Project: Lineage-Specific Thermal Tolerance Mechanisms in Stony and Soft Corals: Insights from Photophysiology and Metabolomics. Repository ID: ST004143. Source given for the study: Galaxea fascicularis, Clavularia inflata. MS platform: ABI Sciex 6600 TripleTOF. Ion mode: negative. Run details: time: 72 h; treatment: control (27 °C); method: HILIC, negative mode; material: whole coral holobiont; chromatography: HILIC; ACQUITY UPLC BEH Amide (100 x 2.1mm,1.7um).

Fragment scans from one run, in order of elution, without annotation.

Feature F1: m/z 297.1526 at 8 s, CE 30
297.1513 = 100;
264.9804 = 63;
281.0177 = 59;
149.0114 = 47;
61.9887 = 25;
183.0199 = 24;
59.0138 = 24;
260.9286 = 14;
253.2586 = 11;
123.0258 = 11;
119.0153 = 10;
45.0002 = 8;
223.0244 = 7;
125.0953 = 5;
116.9302 = 5;
42.0006 = 4

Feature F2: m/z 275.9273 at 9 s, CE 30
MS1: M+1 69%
42.0003 = 100;
61.9890 = 61;
191.0077 = 53;
80.9649 = 17

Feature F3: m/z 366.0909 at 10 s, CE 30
265.1546 = 100;
61.9879 = 36;
119.9479 = 29;
96.9574 = 22;
338.0312 = 22;
146.9654 = 21;
197.0919 = 21;
266.1479 = 14;
168.0676 = 11;
126.0596 = 10;
270.2374 = 10;
101.9375 = 6

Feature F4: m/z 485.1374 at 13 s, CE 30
485.1405 = 100;
400.8731 = 1;
466.8793 = 1;
448.8655 = 1;
283.2559 = 1

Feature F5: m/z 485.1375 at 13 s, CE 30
485.1381 = 100;
400.8706 = 1;
466.8825 = 1

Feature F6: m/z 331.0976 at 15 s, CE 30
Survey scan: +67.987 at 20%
331.0934 = 100;
258.9222 = 94;
313.2528 = 15;
61.9899 = 11;
142.9290 = 7;
232.9284 = 6;
160.9347 = 5;
246.9615 = 4;
188.9305 = 4;
59.0153 = 3

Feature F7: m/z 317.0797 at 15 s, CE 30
61.9884 = 100;
146.9654 = 100;
317.0801 = 37;
116.9290 = 17;
194.9061 = 9;
176.8967 = 4;
255.2324 = 3

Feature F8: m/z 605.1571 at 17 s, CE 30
605.1609 = 100;
146.9659 = 4;
603.2391 = 1;
350.1391 = 1;
61.9903 = 1;
265.1396 = 1;
231.9473 = 1

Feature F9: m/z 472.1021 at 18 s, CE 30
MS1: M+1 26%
61.9887 = 100;
248.9747 = 37;
146.9668 = 4;
429.2215 = 3

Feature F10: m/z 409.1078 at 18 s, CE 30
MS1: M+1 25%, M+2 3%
409.1065 = 100;
288.0807 = 1;
265.1497 = 1;
391.2298 = 1

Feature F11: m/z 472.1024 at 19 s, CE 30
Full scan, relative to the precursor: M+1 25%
61.9887 = 100;
248.9755 = 37;
409.1043 = 7

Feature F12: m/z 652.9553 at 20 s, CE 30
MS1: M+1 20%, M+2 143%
652.9610 = 100;
616.9867 = 47;
581.0020 = 23;
581.0224 = 21;
579.0044 = 17;
545.0359 = 12;
614.9968 = 11;
543.0273 = 9;
545.0123 = 8;
612.7850 = 4;
543.0491 = 3;
114.9279 = 3;
616.7507 = 3;
507.0613 = 3;
96.9613 = 2;
612.8093 = 2;
579.1572 = 2;
466.8488 = 2

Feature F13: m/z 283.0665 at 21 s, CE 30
79.9584 = 100;
81.9541 = 22;
61.9867 = 16

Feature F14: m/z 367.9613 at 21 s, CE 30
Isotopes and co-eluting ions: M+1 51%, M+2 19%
248.9764 = 100;
80.9687 = 95;
116.9287 = 86;
79.9565 = 71;
116.9165 = 46;
96.9591 = 31;
114.9267 = 23

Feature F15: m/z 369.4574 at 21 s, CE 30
96.9615 = 100;
59.0142 = 98

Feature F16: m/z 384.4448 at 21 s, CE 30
114.9251 = 100;
116.9210 = 24;
96.9597 = 20;
172.9942 = 10;
79.9592 = 7

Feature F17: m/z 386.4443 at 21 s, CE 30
114.9288 = 100;
116.9255 = 74;
96.9618 = 62;
357.1385 = 21;
79.9529 = 10

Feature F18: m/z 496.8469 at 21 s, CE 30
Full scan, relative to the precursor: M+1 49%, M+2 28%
96.9584 = 100;
114.9230 = 44

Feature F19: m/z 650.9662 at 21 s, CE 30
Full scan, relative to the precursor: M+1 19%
650.9596 = 100;
579.0069 = 52;
614.9866 = 32

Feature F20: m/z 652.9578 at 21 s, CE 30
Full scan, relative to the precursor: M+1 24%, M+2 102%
652.9584 = 100;
616.9876 = 35;
579.0200 = 28;
543.0523 = 13;
543.0229 = 6

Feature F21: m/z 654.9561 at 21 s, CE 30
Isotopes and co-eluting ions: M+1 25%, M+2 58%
654.9563 = 100;
583.0097 = 94;
618.9888 = 77;
581.0182 = 55;
547.0361 = 47;
616.9787 = 27;
580.9987 = 23;
617.0051 = 20;
114.9290 = 9

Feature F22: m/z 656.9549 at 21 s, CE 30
620.9705 = 100;
618.9830 = 81;
582.9898 = 46;
316.9118 = 37;
656.9453 = 24;
146.9603 = 14;
231.9377 = 6

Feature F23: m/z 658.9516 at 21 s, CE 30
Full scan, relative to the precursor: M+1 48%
433.0954 = 100;
621.9918 = 90

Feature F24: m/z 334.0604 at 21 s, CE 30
248.9825 = 100;
98.9574 = 53;
79.9543 = 43;
96.9588 = 21;
79.9604 = 9

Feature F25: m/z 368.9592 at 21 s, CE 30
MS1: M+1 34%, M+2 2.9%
79.9604 = 100;
170.0426 = 78

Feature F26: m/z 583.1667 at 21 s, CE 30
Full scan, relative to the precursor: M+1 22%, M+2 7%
123.0090 = 100;
345.0680 = 65;
236.0559 = 60;
583.1695 = 51;
190.0162 = 17;
458.1171 = 16;
112.0385 = 12;
471.1296 = 12;
317.0774 = 8;
300.0369 = 7;
299.0290 = 7;
273.0475 = 7;
412.0446 = 7;
346.0819 = 6;
319.0705 = 6;
318.0618 = 6;
361.0978 = 5;
271.0870 = 5;
466.1229 = 5;
458.1528 = 5;
237.0867 = 4;
471.1003 = 4;
65.9972 = 3

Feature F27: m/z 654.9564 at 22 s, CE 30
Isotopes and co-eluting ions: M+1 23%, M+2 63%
654.9645 = 100;
618.9759 = 47;
583.0070 = 43;
248.0564 = 34;
619.0022 = 20;
616.9850 = 18;
581.0202 = 7;
202.0190 = 3;
547.0378 = 2;
156.0666 = 2;
123.0076 = 2

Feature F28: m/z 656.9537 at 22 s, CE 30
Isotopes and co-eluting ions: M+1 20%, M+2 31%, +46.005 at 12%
620.9783 = 100;
620.9563 = 33;
146.9626 = 32;
585.0059 = 32;
156.0625 = 25;
654.9639 = 23;
621.0280 = 22;
618.9595 = 22

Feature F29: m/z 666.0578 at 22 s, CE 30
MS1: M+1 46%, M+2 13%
666.0608 = 100

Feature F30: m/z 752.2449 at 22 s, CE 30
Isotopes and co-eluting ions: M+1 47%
156.0671 = 100;
666.0569 = 53;
471.1222 = 45;
345.0728 = 39;
639.1946 = 33;
752.2394 = 23;
502.1382 = 15;
627.2049 = 14;
123.0082 = 8;
514.1545 = 8;
233.0279 = 7;
662.2241 = 6;
568.1850 = 4;
317.0803 = 4

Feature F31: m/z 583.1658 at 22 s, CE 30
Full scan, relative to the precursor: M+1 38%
123.0090 = 100;
236.0567 = 75;
345.0738 = 57;
583.1702 = 44;
471.1308 = 25;
458.1194 = 19;
112.0402 = 15;
190.0146 = 12;
346.0818 = 12;
299.0328 = 9;
317.0778 = 9;
412.0806 = 8;
368.0866 = 6;
233.0327 = 4;
234.0424 = 4;
318.0561 = 4;
237.0864 = 4;
252.9912 = 4;
300.0322 = 4;
273.0525 = 3

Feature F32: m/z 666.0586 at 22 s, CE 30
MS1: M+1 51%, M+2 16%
666.0618 = 100

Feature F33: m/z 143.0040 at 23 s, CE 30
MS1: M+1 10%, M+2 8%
69.9763 = 100;
59.0169 = 12;
80.9176 = 7;
70.9891 = 5

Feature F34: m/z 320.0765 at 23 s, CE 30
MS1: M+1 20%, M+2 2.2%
199.9990 = 100;
173.0084 = 12;
274.0388 = 10;
156.0090 = 8;
174.0190 = 6;
235.0723 = 6;
148.9799 = 6;
265.0690 = 5;
65.9999 = 5;
201.0049 = 4;
246.0404 = 4

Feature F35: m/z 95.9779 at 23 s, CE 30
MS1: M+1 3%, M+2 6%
77.9713 = 100;
79.9560 = 85;
95.9802 = 24;
60.9669 = 23

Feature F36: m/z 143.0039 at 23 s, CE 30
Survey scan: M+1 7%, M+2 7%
69.9753 = 100;
65.9998 = 4

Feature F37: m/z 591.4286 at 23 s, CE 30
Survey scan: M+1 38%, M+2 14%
591.4293 = 100;
307.1571 = 2;
335.1884 = 1;
563.4025 = 1

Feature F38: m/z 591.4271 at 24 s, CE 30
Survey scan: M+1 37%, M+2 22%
591.4286 = 100;
307.1567 = 2;
335.1901 = 1

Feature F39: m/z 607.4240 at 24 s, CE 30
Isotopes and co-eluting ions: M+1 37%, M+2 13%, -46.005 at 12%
607.4326 = 100;
351.1831 = 2;
591.4338 = 1;
323.1666 = 1

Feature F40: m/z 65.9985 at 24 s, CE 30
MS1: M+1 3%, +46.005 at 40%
65.9995 = 100
